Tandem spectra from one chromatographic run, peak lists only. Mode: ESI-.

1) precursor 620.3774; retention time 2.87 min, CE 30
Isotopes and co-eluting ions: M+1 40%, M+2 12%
  m/z 59.013 | abundance 3
  m/z 218.101 | abundance 7
  m/z 229.200 | abundance 2
  m/z 283.242 | abundance 20
  m/z 327.232 | abundance 100
  m/z 546.339 | abundance 62

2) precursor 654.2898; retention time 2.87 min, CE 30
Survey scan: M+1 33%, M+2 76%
  m/z 92.927 | abundance 100
  m/z 130.887 | abundance 28
  m/z 146.866 | abundance 14
  m/z 327.228 | abundance 27
  m/z 493.277 | abundance 16
  m/z 566.281 | abundance 13
  m/z 604.254 | abundance 17
  m/z 604.281 | abundance 35
  m/z 604.306 | abundance 14
  m/z 618.186 | abundance 69

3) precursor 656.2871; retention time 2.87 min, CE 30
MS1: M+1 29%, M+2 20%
  m/z 92.925 | abundance 4
  m/z 92.929 | abundance 14
  m/z 94.924 | abundance 100
  m/z 132.888 | abundance 7
  m/z 148.866 | abundance 2
  m/z 495.249 | abundance 4
  m/z 546.351 | abundance 4
  m/z 604.296 | abundance 59
  m/z 606.277 | abundance 24
  m/z 606.300 | abundance 9
  m/z 618.152 | abundance 19
  m/z 618.185 | abundance 5
  m/z 620.171 | abundance 10
  m/z 620.193 | abundance 14
  m/z 620.243 | abundance 14
  m/z 620.275 | abundance 29

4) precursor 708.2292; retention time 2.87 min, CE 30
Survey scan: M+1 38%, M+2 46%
  m/z 144.871 | abundance 5
  m/z 146.865 | abundance 100
  m/z 310.039 | abundance 20
  m/z 312.042 | abundance 14
  m/z 475.162 | abundance 11
  m/z 620.252 | abundance 4
  m/z 620.273 | abundance 10
  m/z 622.278 | abundance 13
  m/z 656.213 | abundance 12
  m/z 656.246 | abundance 26
  m/z 656.263 | abundance 7
  m/z 658.233 | abundance 46
  m/z 658.260 | abundance 29

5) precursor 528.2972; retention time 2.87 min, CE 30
  m/z 134.071 | abundance 6
  m/z 331.267 | abundance 100
  m/z 349.272 | abundance 84
  m/z 478.302 | abundance 63

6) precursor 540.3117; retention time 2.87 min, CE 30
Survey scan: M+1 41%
  m/z 352.983 | abundance 3
  m/z 464.312 | abundance 2
  m/z 466.325 | abundance 12
  m/z 490.329 | abundance 100

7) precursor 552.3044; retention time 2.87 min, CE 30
  m/z 277.211 | abundance 11
  m/z 277.221 | abundance 25
  m/z 283.258 | abundance 62
  m/z 283.270 | abundance 13
  m/z 327.221 | abundance 20
  m/z 327.231 | abundance 31
  m/z 327.270 | abundance 12
  m/z 349.271 | abundance 57
  m/z 389.141 | abundance 13
  m/z 490.332 | abundance 10
  m/z 502.294 | abundance 22
  m/z 502.375 | abundance 100

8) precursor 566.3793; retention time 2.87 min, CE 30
  m/z 136.069 | abundance 3
  m/z 283.266 | abundance 6
  m/z 349.268 | abundance 30
  m/z 492.343 | abundance 100
  m/z 492.370 | abundance 2
  m/z 492.413 | abundance 4

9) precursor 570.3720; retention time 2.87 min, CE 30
  m/z 218.105 | abundance 3
  m/z 236.110 | abundance 3
  m/z 257.223 | abundance 6
  m/z 301.214 | abundance 100
  m/z 409.985 | abundance 3
  m/z 475.263 | abundance 3
  m/z 518.367 | abundance 3
  m/z 520.327 | abundance 22
  m/z 520.365 | abundance 18
  m/z 520.384 | abundance 8

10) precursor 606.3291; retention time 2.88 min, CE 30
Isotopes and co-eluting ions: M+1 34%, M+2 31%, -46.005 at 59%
  m/z 242.088 | abundance 2
  m/z 301.209 | abundance 2
  m/z 301.229 | abundance 3
  m/z 329.242 | abundance 7
  m/z 331.264 | abundance 62
  m/z 530.172 | abundance 5
  m/z 554.313 | abundance 3
  m/z 554.327 | abundance 10
  m/z 556.337 | abundance 100

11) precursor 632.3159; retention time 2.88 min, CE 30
  m/z 283.241 | abundance 7
  m/z 327.231 | abundance 54
  m/z 501.286 | abundance 6
  m/z 546.343 | abundance 100
  m/z 596.337 | abundance 2

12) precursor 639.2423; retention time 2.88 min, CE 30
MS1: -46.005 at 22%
  m/z 130.894 | abundance 2
  m/z 131.886 | abundance 4
  m/z 327.228 | abundance 9
  m/z 595.213 | abundance 14
  m/z 639.245 | abundance 100

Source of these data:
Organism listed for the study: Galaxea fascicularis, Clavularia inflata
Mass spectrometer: ABI Sciex 6600 TripleTOF
Study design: Two symbiotic corals, the stony coral Galaxea fascicularis and the soft coral Clavularia inflata, were exposed to acute heat stress (33 °C for 72 h) or kept at 27 °C. Whole holobiont metabolomes were compared to identify lineage-specific thermal responses.
Treatment: heat stress (33 °C)
Method: HILIC, negative mode
Time: 72 h
Material: whole coral holobiont
Study: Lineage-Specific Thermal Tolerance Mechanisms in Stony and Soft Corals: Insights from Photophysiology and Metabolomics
